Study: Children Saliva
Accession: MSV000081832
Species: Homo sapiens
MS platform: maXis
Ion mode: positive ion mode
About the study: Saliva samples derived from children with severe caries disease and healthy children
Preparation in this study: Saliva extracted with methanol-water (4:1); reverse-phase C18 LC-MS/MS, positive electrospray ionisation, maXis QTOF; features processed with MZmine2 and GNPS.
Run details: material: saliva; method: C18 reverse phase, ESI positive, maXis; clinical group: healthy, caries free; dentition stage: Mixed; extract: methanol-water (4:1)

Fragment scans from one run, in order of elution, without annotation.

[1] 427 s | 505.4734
123.1177; 13
364.3179; 9
366.3386; 9
367.3325; 3
412.3515; 3
430.3724; 7
431.3687; 10
432.3813; 22
433.3908; 6
503.4604; 64
505.4714; 100

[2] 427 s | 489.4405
123.1182; 22
164.0769; 13
181.0845; 8
181.1484; 12
189.0881; 9
198.1271; 11
235.9910; 9
319.1153; 8
350.3156; 11
405.0374; 8
416.3520; 48
417.3579; 13
433.2939; 9
462.9569; 9
471.3562; 11
487.3030; 29
487.3523; 12
489.4409; 100

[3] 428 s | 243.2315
115.0692; 33
138.1319; 39
167.1441; 40
180.1721; 43
181.1505; 10
186.1023; 44
195.1752; 21
203.9411; 47
217.0946; 40
223.2014; 34
224.9569; 37
225.2315; 100

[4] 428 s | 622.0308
101.0684; 7
175.0576; 6
248.9171; 7
248.9710; 10
249.8944; 9
265.9457; 8
269.9395; 7
331.9593; 11
365.2760; 9
385.1812; 9
393.9631; 10
407.2405; 6
413.9879; 6
414.9699; 6
434.9716; 8
437.3133; 6
540.0054; 7
622.0279; 100

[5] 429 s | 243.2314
85.0998; 16
95.0815; 13
123.1168; 12
135.1138; 11
187.1003; 20
209.2045; 10
214.1683; 12
223.2029; 15
227.1884; 17
243.2296; 100

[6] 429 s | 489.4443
119.0738; 11
123.1152; 39
124.1109; 13
158.9663; 13
173.1091; 15
258.1404; 12
260.9222; 13
289.0714; 15
350.3022; 15
353.2675; 19
375.0826; 13
389.1227; 13
417.3653; 28
429.2130; 12
451.3465; 14
487.3055; 100
487.3613; 12
489.4457; 46

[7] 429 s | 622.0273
215.1220; 9
247.9256; 18
250.9148; 11
290.9508; 11
292.9184; 9
293.2202; 10
313.8766; 10
333.9579; 9
340.2238; 9
353.2642; 43
363.3184; 9
367.2557; 11
397.2368; 8
414.9782; 8
434.2715; 14
563.1102; 13
620.4993; 10
622.0248; 100

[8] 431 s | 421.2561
90.9803; 9
140.1081; 7
193.1258; 8
250.2427; 6
289.1837; 10
304.2668; 6
331.2950; 8
339.1894; 12
354.2202; 7
363.3481; 6
365.1848; 6
381.2521; 8
398.3631; 9
421.2566; 100

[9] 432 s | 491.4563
113.0951; 5
123.1173; 19
208.0946; 5
240.1153; 6
243.9960; 5
248.9483; 5
255.2215; 5
277.1798; 6
278.0402; 5
352.3352; 6
353.1989; 8
353.3201; 5
360.2950; 5
381.2470; 6
391.3767; 6
418.3682; 15
419.3961; 7
491.4587; 100

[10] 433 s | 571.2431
90.9833; 7
187.0188; 5
214.0324; 6
227.0407; 10
261.0259; 6
265.1391; 5
287.1923; 7
289.2114; 5
304.0105; 100
304.2535; 5
305.0103; 16
306.0113; 22
313.0144; 8
331.0204; 30
472.2055; 21
499.2174; 31
500.2068; 9
569.4437; 7

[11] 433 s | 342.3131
79.0523; 5
110.1031; 7
121.1053; 8
142.1197; 5
175.0422; 5
192.1775; 6
193.1982; 6
198.2193; 5
202.8942; 5
213.2097; 8
229.0014; 6
244.0812; 5
265.2552; 8
282.2787; 100
283.2810; 28
284.2869; 5
312.0966; 5
340.2289; 5

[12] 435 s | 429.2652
122.0626; 5
139.1104; 5
185.0966; 7
235.2067; 5
256.8926; 3
258.9907; 3
259.0927; 3
261.1524; 6
343.1870; 4
370.2334; 6
383.2347; 5
405.1632; 4
411.2917; 3
411.3322; 4
425.2466; 4
427.2439; 6
427.3042; 5
429.2653; 100

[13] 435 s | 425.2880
120.9942; 14
131.9950; 11
153.1641; 9
184.0726; 9
266.1350; 10
307.1884; 31
307.2202; 9
309.1898; 7
321.2789; 9
329.1891; 11
366.2623; 14
371.1837; 9
385.2359; 29
386.2560; 11
387.2321; 10
389.2626; 21
402.6674; 10
425.2857; 100

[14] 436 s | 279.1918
97.0644; 8
109.1026; 2
111.0774; 7
114.0891; 12
137.1297; 12
153.1300; 10
211.1989; 6
221.2262; 7
263.2340; 7
263.2722; 9
263.3212; 2
277.2145; 21
279.1947; 100

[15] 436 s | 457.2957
209.1572; 17
216.0725; 13
231.2252; 15
249.1237; 13
265.2434; 13
271.1559; 13
315.1638; 13
318.2204; 17
329.1723; 100
330.1801; 22
331.1704; 14
395.1443; 14
398.2712; 18
414.3004; 15
442.3120; 14
445.3347; 21
455.2788; 33
457.2937; 85

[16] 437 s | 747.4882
329.1737; 19
383.2206; 4
385.2368; 100
386.2421; 19
387.2372; 6

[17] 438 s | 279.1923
98.0940; 39
121.0993; 37
139.1099; 6
149.0195; 39
149.0433; 35
156.1351; 31
196.0580; 15
203.1795; 33
219.0783; 41
219.1579; 32
222.1213; 29
240.2260; 26
245.2289; 34
247.2395; 38
265.2590; 35
277.2135; 38
279.1907; 100

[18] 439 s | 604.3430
117.0870; 4
129.9945; 4
132.0983; 9
179.0007; 4
305.0542; 5
313.1969; 10
319.1595; 7
323.0662; 5
388.2251; 8
389.2466; 4
390.1458; 5
418.1425; 21
419.1495; 4
473.2527; 7
474.2706; 4
558.3289; 4
577.3299; 12
604.3430; 100

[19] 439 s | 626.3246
97.0957; 34
121.0108; 26
149.1304; 27
176.0388; 27
206.1427; 26
212.0846; 24
256.2373; 30
339.1789; 26
343.2552; 59
345.2711; 29
347.2502; 23
378.2387; 27
384.2561; 30
394.9727; 29
413.1287; 25
607.3250; 27
623.0301; 27
626.3170; 100

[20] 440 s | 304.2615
134.0281; 7
195.1015; 6
209.1530; 7
261.9004; 7
285.2714; 4
302.2181; 6
304.2637; 100

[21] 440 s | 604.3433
191.0696; 19
204.0372; 24
289.1474; 23
304.2464; 22
305.2624; 31
313.2704; 27
325.2743; 47
327.0498; 30
347.2528; 24
391.1266; 21
392.1414; 33
431.1327; 20
482.2695; 19
521.1356; 26
563.9263; 21
577.3394; 21
601.3784; 26
604.3427; 100

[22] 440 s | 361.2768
105.0009; 48
113.0565; 21
116.0519; 14
123.0058; 17
125.1291; 12
169.1926; 37
175.0408; 16
184.8825; 13
195.1413; 16
220.2166; 18
273.1790; 12
285.2663; 14
291.1964; 17
321.3329; 20
342.8115; 16
345.2869; 12
359.2964; 13
361.2730; 100

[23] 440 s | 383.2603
121.0976; 9
123.1420; 5
172.1109; 7
186.1170; 3
197.0775; 4
237.1455; 8
259.2000; 9
265.1475; 7
312.3871; 2
312.8465; 7
329.1776; 19
329.2736; 2
340.3519; 5
341.2411; 13
343.8121; 5
381.2024; 12
381.3205; 5
383.2604; 100

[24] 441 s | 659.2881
102.9779; 6
200.9491; 8
222.1197; 7
259.0883; 10
260.1072; 6
264.8768; 6
311.3112; 7
373.2032; 8
375.2821; 6
376.3083; 7
378.0903; 6
403.2820; 8
408.4748; 7
492.2851; 9
525.1956; 7
540.3547; 6
576.2521; 7
659.2875; 100

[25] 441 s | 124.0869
115.9610; 11
124.0857; 100

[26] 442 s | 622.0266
155.1443; 13
209.0756; 12
245.9447; 11
270.0031; 7
319.1905; 7
323.2120; 11
329.9545; 10
338.0537; 7
342.2337; 7
342.9815; 8
345.2921; 7
414.9785; 7
434.9894; 6
476.0071; 14
519.2390; 8
561.1345; 7
615.6423; 7
622.0276; 100

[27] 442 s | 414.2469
100.0721; 17
104.0630; 23
123.1182; 18
151.0236; 22
161.1263; 25
205.1650; 20
215.1077; 16
221.0994; 16
244.8830; 23
264.2721; 21
303.8310; 27
355.2671; 19
357.3121; 20
359.2851; 18
397.3025; 16
412.2908; 19
412.3551; 18
414.2485; 100

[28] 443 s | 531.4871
97.1015; 2
121.0976; 2
123.1151; 17
181.0928; 2
190.0508; 2
207.0963; 2
278.1894; 3
283.1556; 2
348.3265; 3
392.3521; 2
394.3602; 2
423.6675; 2
458.3933; 8
459.4007; 5
461.3466; 3
529.2814; 3
529.4886; 3
531.4885; 100

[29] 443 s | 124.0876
113.9614; 11
124.0882; 100

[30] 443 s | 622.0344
162.1186; 9
173.1308; 9
207.1237; 7
214.9965; 7
269.1845; 9
291.2313; 7
291.9446; 8
305.2611; 10
323.2273; 11
323.2567; 8
335.2688; 7
336.9451; 8
397.1656; 9
414.2853; 7
540.0243; 8
619.5806; 7
620.3282; 9
622.0328; 100

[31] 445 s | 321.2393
93.0798; 79
139.0201; 48
177.1640; 46
213.8896; 22
251.1643; 68
281.2412; 100
296.8342; 40
302.2945; 34
319.2325; 57

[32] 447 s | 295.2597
127.1443; 8
153.9538; 12
165.1627; 10
171.9884; 8
198.0041; 3
241.1975; 6
254.8902; 4
261.2504; 10
295.2570; 100

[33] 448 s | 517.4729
95.0845; 1
110.0590; 1
123.1154; 11
196.1302; 1
228.1277; 1
239.0963; 1
290.2139; 1
299.0607; 1
378.3490; 3
379.3369; 1
381.3544; 2
444.3783; 11
445.3850; 4
446.3977; 6
447.4015; 2
515.2524; 1
515.4542; 2
517.4724; 100

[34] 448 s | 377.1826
85.0654; 16
102.9830; 29
109.1034; 17
173.0698; 9
190.9825; 100
194.0863; 12
199.0077; 16
208.9968; 11
212.1771; 11
295.1962; 15
318.2565; 11
329.2891; 12
331.2131; 9
345.1832; 12
358.2889; 13
361.3428; 13
375.0856; 11
375.2213; 14

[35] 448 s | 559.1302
197.1551; 2
223.0629; 2
224.0641; 2
225.0371; 2
225.0693; 2
227.0481; 2
283.0429; 3
299.0645; 2
300.0641; 2
355.0688; 2
357.0739; 3
371.1059; 2
372.1021; 3
373.1039; 6
374.0947; 2
427.2676; 2
542.2751; 2
559.1288; 100

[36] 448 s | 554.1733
207.0288; 13
223.0635; 39
224.0627; 6
225.0459; 14
265.0161; 6
266.9992; 22
268.0020; 6
281.0497; 27
283.0531; 7
285.0118; 19
299.0602; 29
300.0649; 7
355.0706; 56
356.0707; 16
357.0757; 8
371.1013; 100
372.0993; 15
373.1011; 19

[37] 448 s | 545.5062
97.1016; 7
101.0681; 6
123.1185; 12
181.0517; 6
193.1987; 5
233.2226; 5
305.3240; 5
335.0645; 5
346.2764; 5
371.2306; 6
404.3479; 6
406.4015; 6
470.4017; 10
503.2526; 6
507.2301; 6
543.3833; 5
543.4811; 52
545.4989; 100

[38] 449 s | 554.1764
207.0320; 17
223.0636; 54
224.0617; 6
225.0427; 14
250.9637; 5
265.0175; 7
267.0002; 21
281.0499; 21
282.0517; 7
285.0087; 16
297.0808; 12
299.0614; 14
355.0685; 44
356.0708; 10
357.0711; 6
371.1007; 100
372.1032; 39
373.0971; 20

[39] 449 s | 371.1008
83.0841; 5
98.0645; 5
132.1027; 5
252.9573; 8
266.9984; 35
268.0038; 10
268.9961; 12
281.0583; 8
283.0376; 5
285.0065; 47
286.0086; 4
287.0064; 8
299.0633; 6
355.0689; 100
356.0659; 26
357.0672; 8
369.2743; 5
371.0995; 29

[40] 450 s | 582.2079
124.9950; 33
166.1639; 33
291.1558; 100
299.0611; 75
301.0555; 44
341.0233; 44
359.0327; 46
361.2299; 35
363.1810; 36
371.1040; 71
415.0390; 45
480.2765; 33
519.1440; 42
519.4872; 32
523.3330; 35
524.5344; 32
539.3900; 32
565.3068; 37

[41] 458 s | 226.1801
95.0808; 23
97.1029; 25
107.0846; 19
108.0875; 10
131.0871; 16
159.0934; 26
173.1354; 18
185.2125; 21
209.1552; 30
226.1822; 100

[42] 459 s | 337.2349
97.1011; 11
147.0795; 7
199.0085; 10
203.0264; 7
221.1318; 11
227.0384; 11
264.1140; 10
273.2518; 10
286.0184; 7
288.0101; 8
315.9189; 6
318.0641; 10
319.2454; 10
319.2883; 6
320.2968; 7
335.2599; 7
335.3014; 11
337.2350; 100

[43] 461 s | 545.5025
123.1150; 12
124.1199; 2
213.1594; 2
217.2025; 2
348.2472; 2
361.3378; 2
388.2621; 2
389.3607; 2
406.3684; 5
407.3660; 2
425.3904; 2
454.4035; 3
470.3972; 8
472.4109; 8
473.4163; 5
474.4146; 2
543.4863; 20
545.5049; 100

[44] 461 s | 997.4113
227.0482; 15
260.0221; 19
288.0134; 17
304.0088; 100
305.0146; 17
306.0137; 21
331.0221; 44
418.9663; 15
438.3085; 12
472.1996; 15
497.2721; 19
498.2749; 13
499.2069; 98
500.2184; 29
501.2077; 35
521.1837; 13
535.3245; 12
925.0532; 12

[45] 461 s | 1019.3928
101.0586; 9
281.0941; 9
306.9904; 7
313.0083; 8
335.0061; 13
441.2082; 7
521.0905; 6
521.1948; 100
521.3047; 14
521.3344; 12
522.1973; 39
523.2022; 13
524.1787; 11
531.4540; 6
546.5052; 9
560.1295; 9
599.3804; 6
746.0999; 7

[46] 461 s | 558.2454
101.0695; 100
101.0925; 21
166.0960; 18
177.0618; 21
181.1525; 23
217.0503; 18
228.0388; 22
265.2620; 21
299.0850; 19
304.0090; 48
314.0165; 39
393.3890; 17
429.3501; 18
439.2729; 21
499.2140; 61
500.2282; 28
517.1993; 17
556.3436; 25

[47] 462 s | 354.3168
103.0745; 14
111.1125; 12
113.0755; 10
129.0733; 11
129.1105; 10
132.0922; 13
137.0958; 11
145.1216; 10
175.1281; 9
177.0853; 11
313.2922; 16
325.2781; 14
331.2999; 97
332.3040; 47
336.3035; 9
352.3174; 9
352.3603; 9
354.3163; 100

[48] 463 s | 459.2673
113.0953; 4
133.1073; 3
239.1259; 5
257.2066; 4
263.0446; 9
291.0746; 43
292.0751; 10
293.1268; 5
347.1395; 42
348.1449; 8
403.2038; 70
404.2083; 32
412.3336; 3
441.3088; 4
456.2902; 5
457.2935; 6
457.3671; 4
459.2663; 100

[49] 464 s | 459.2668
87.0532; 9
96.0905; 7
104.9965; 12
121.1023; 9
160.0088; 9
291.0786; 35
292.0824; 15
307.1083; 8
347.1454; 15
373.3671; 7
389.2896; 8
403.2006; 72
404.2150; 10
427.2997; 7
439.3343; 7
441.3097; 8
457.3712; 11
459.2674; 100

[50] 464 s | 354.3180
99.0624; 5
113.0758; 5
161.0955; 56
176.1150; 7
177.0913; 27
249.1841; 100
331.3029; 34
332.2967; 7
354.3222; 18

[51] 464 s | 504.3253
80.9469; 34
98.1067; 59
196.0749; 34
227.1364; 39
381.1264; 34
381.3205; 41
391.1928; 58
398.3186; 32
403.1983; 67
403.2408; 34
419.0017; 36
447.2557; 75
459.2596; 100
465.2932; 63
483.3710; 64
489.3056; 49
502.3256; 71
504.3202; 42

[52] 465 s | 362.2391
185.0563; 66
186.0577; 5
203.0660; 7
243.0970; 19
244.1015; 5
273.1459; 100
274.1471; 20
342.3112; 6
362.2399; 7

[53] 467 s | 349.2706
165.1668; 7
180.0602; 5
219.1146; 7
220.2069; 8
233.2238; 7
263.9866; 6
301.2625; 7
303.0904; 5
310.3138; 21
329.3290; 4
331.3415; 11
333.3085; 7
347.1905; 7
347.3379; 7
347.4001; 5
349.2714; 100

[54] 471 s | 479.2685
109.1109; 8
120.9997; 8
123.1163; 6
184.8871; 8
187.0218; 7
201.1452; 7
222.1627; 6
291.2072; 9
295.1211; 6
366.1775; 8
419.2310; 6
425.2201; 6
426.3795; 6
442.2625; 7
459.2771; 7
477.3137; 7
477.3926; 11
479.2646; 100

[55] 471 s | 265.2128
111.1152; 14
169.0315; 16
174.9005; 22
177.0840; 23
249.1781; 19
265.2094; 100

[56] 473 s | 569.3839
152.0393; 5
233.1497; 5
277.1740; 67
277.2197; 6
278.1763; 11
279.1908; 16
295.2255; 6
297.1413; 6
319.1565; 6
327.1608; 52
328.1623; 6
329.1724; 26
446.2735; 5
496.4145; 6
527.9990; 6
567.3727; 100
567.4335; 9
569.3760; 63

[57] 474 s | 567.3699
138.1355; 5
151.1450; 5
227.2032; 4
241.1105; 3
256.0418; 3
262.8522; 4
277.1768; 47
278.1812; 13
282.2682; 4
322.3882; 4
325.1115; 3
327.1615; 31
328.1725; 4
329.1736; 14
389.3814; 3
446.3094; 6
565.3939; 4
567.3682; 100

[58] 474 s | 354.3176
77.0051; 10
101.0415; 16
103.0735; 11
113.0776; 14
123.0790; 13
127.0913; 17
143.1084; 10
145.0981; 15
147.0864; 14
169.0296; 11
217.1502; 14
221.2295; 13
313.2914; 15
315.9332; 12
331.3024; 100
332.3072; 11
351.8385; 10
354.3164; 97

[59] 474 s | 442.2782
97.1029; 21
136.0742; 25
151.0156; 22
161.0921; 28
170.1978; 17
181.1562; 21
241.1250; 11
255.2146; 22
289.1114; 19
333.1610; 14
381.8651; 19
404.8166; 15
422.2533; 19
423.3349; 14
427.3337; 14
440.3316; 14
440.4772; 13
442.2794; 100

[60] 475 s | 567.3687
97.1025; 4
187.0243; 5
193.0172; 6
195.0190; 4
205.1953; 5
277.1772; 73
278.1851; 8
279.1942; 15
291.2041; 5
327.1590; 31
328.1628; 10
330.1744; 4
381.2082; 8
387.2687; 4
447.3233; 4
557.6751; 4
565.3587; 10
567.3689; 100

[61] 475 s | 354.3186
97.1014; 14
101.0416; 16
115.0713; 13
117.0750; 14
125.1308; 20
156.1013; 12
161.1148; 12
177.0917; 13
185.0800; 10
202.8594; 13
277.3385; 13
297.2825; 14
313.2868; 18
331.3037; 100
332.3038; 53
336.3200; 11
352.3521; 11
354.3170; 97

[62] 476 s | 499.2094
187.0220; 8
227.0390; 8
288.0149; 20
304.0103; 100
305.0133; 15
306.0132; 8
313.0117; 8
331.0220; 17
472.2013; 16
473.2033; 4

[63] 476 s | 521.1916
97.0964; 1
185.1343; 1
225.1054; 1
260.0459; 1
278.0916; 1
290.0134; 1
306.0269; 1
334.9937; 4
336.9897; 1
446.3951; 1
501.2131; 1
503.4463; 1
507.4235; 1
518.2219; 2
519.3243; 3
519.3677; 2
519.4999; 4
521.1934; 100

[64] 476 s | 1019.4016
521.1919; 100
522.1967; 32
523.1954; 10

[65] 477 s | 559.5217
123.1184; 21
147.1185; 7
227.0340; 7
260.0166; 5
285.2469; 5
289.1761; 5
304.0114; 8
306.0263; 5
331.0219; 6
379.2108; 9
420.3796; 6
421.3807; 5
486.4302; 12
487.4317; 10
488.4419; 9
499.2161; 8
521.1876; 7
559.5204; 100

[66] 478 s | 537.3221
167.0653; 14
211.0236; 11
223.0665; 14
281.0445; 13
282.2804; 12
318.7920; 14
335.2577; 11
408.9351; 12
471.7611; 12
475.3778; 15
493.3064; 12
497.2357; 16
497.2780; 12
518.9656; 13
534.3483; 11
534.5033; 17
535.3956; 15
537.3212; 100

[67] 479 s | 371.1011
99.1035; 6
114.0757; 9
133.0152; 5
151.1472; 6
192.0830; 6
196.9728; 5
223.0652; 5
243.1752; 6
248.9914; 6
266.9961; 25
285.0089; 15
299.0601; 8
353.2855; 7
355.0697; 100
355.1134; 9
356.0740; 36
357.0708; 17
369.3080; 6

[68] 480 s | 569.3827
101.0707; 4
152.1179; 8
277.1783; 60
278.1793; 12
279.1917; 28
313.1745; 5
318.2014; 4
326.1583; 4
327.1577; 20
329.1725; 19
498.4260; 9
512.3927; 5
567.3661; 100
567.4338; 9
569.3853; 98

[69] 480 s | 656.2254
197.0878; 26
221.0826; 17
224.0594; 16
227.1221; 16
252.9650; 17
261.1716; 18
265.2129; 21
285.0100; 22
356.0691; 20
371.1053; 34
415.0337; 17
445.1128; 28
447.1124; 26
594.1695; 16
594.3124; 17
637.4280; 17
653.1415; 23
656.2281; 100

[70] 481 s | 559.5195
120.9926; 1
123.1169; 10
193.0159; 2
211.0271; 1
291.0772; 1
379.2194; 3
403.2170; 1
420.3784; 4
421.3849; 3
422.3937; 2
438.3999; 1
458.4349; 2
486.4309; 21
487.4330; 8
488.4435; 8
489.4446; 2
515.3275; 2
559.5193; 100

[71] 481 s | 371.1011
96.0888; 15
116.1080; 30
155.0348; 13
231.2005; 13
250.9598; 16
266.9972; 30
267.9995; 21
281.0555; 27
284.2455; 15
285.0092; 14
299.2680; 15
355.0723; 100
355.2946; 16
356.0617; 39
356.0993; 18
357.0628; 20
369.4256; 56
371.1020; 29

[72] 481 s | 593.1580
114.0705; 17
149.0429; 16
201.1504; 25
221.0805; 35
239.0860; 16
267.0043; 22
268.9875; 17
281.0367; 21
285.0110; 21
301.0718; 26
355.0740; 100
356.0686; 54
357.0713; 19
359.0298; 17
360.0381; 25
591.3738; 19
591.4313; 19
591.5574; 22

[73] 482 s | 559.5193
120.9952; 2
123.1173; 3
291.0812; 1
347.1446; 2
403.2035; 9
420.3833; 12
421.3842; 3
422.3984; 2
458.4385; 2
459.2665; 5
468.4139; 2
486.4324; 23
487.4359; 8
488.4421; 5
489.4502; 3
515.3293; 11
516.3281; 3
559.5198; 100

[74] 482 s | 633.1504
118.0883; 7
118.1236; 7
125.0957; 7
167.0881; 6
174.0733; 8
266.9968; 12
356.0779; 7
357.0701; 6
372.1104; 6
373.1037; 14
378.2569; 5
399.3133; 6
430.1392; 5
447.1148; 7
448.0988; 7
461.3336; 6
595.1699; 7
633.1555; 100
